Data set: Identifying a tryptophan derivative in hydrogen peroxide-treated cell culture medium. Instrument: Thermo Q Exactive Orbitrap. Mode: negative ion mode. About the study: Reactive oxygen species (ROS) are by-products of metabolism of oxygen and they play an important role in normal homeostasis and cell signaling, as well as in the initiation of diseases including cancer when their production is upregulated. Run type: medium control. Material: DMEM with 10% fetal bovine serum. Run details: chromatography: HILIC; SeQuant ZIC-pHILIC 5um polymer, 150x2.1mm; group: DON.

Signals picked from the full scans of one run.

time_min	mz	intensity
6.29	326.012	7.9e4
6.29	192.038	3.5e4
6.29	144.029	3.2e4
6.29	182.012	2.4e4
6.29	284.941	2.3e4
6.31	235.072	2.4e5
6.31	297.973	7.9e4
6.31	112.970	2.5e4
6.35	327.128	7.0e4
6.42	166.017	6.3e4
6.42	94.963	6.1e4
6.42	134.972	5.4e4
6.42	140.965	3.3e4
6.42	150.049	2.5e4
6.44	232.924	1.1e5
6.44	181.017	7.1e4
6.44	190.036	6.0e4
6.44	174.954	5.7e4
6.44	208.061	3.2e4
6.44	112.953	2.8e4
6.46	106.060	1.5e5
6.46	161.046	1.4e5
6.46	181.050	1.3e5
6.46	336.152	1.2e5
6.46	107.055	5.8e4
6.46	155.035	5.3e4
6.46	156.942	4.4e4
6.46	310.902	2.9e4
6.46	105.059	2.8e4
6.46	227.068	2.8e4
6.46	234.932	2.3e4
6.46	282.135	2.3e4
6.46	132.031	2.2e4
6.49	106.020	1.5e5
6.49	143.035	4.9e4
6.49	107.015	4.7e4
6.49	185.057	2.3e4
6.51	119.035	5.7e4
6.51	227.092	2.7e4
6.54	156.954	2.4e4
6.54	139.998	2.4e4
6.58	276.932	3.5e4
6.58	119.151	3.1e4
6.65	173.095	1.0e5
6.68	328.021	1.0e5
6.68	121.028	6.6e4
6.68	265.044	6.3e4
6.68	94.996	6.1e4
6.68	298.106	5.6e4
6.68	256.919	5.4e4
6.68	330.018	3.5e4
6.68	376.102	2.5e4
6.70	244.059	1.9e5
6.70	143.035	6.0e4
6.70	246.100	2.6e4
6.70	241.120	2.4e4
6.72	106.020	1.3e5
6.72	163.996	2.7e4
6.72	293.137	2.7e4
6.75	307.061	8.1e4
6.77	307.055	2.3e5
6.77	408.105	1.9e5
6.77	94.963	6.7e4
6.77	280.036	3.9e4
6.77	147.030	3.1e4
6.77	286.983	2.9e4
6.80	279.039	1.6e5
6.80	418.169	8.3e4
6.80	174.056	5.7e4
6.82	199.037	1.8e5
6.82	299.157	1.4e5
6.82	202.108	7.4e4
6.82	170.996	6.5e4
6.82	409.138	6.0e4
6.82	409.102	3.8e4
6.82	260.060	3.5e4
6.82	351.096	2.7e4
6.84	204.064	1.5e5
6.84	355.136	1.2e5
6.84	172.097	7.3e4
6.84	238.040	3.6e4
6.84	222.062	3.3e4
6.84	248.150	2.9e4
6.87	156.074	9.5e4
6.87	351.133	9.4e4
6.87	165.068	8.3e4
6.87	180.066	5.1e4
6.87	107.056	3.3e4
6.87	107.016	3.2e4
6.88	160.060	1.3e5
6.88	248.054	5.9e4
6.88	361.160	5.7e4
6.88	214.091	4.5e4
6.88	235.170	2.5e4
6.88	339.036	2.3e4
6.91	348.064	9.7e4
6.91	203.103	5.6e4
6.91	360.072	4.7e4
6.91	145.991	4.6e4
6.91	397.541	3.0e4
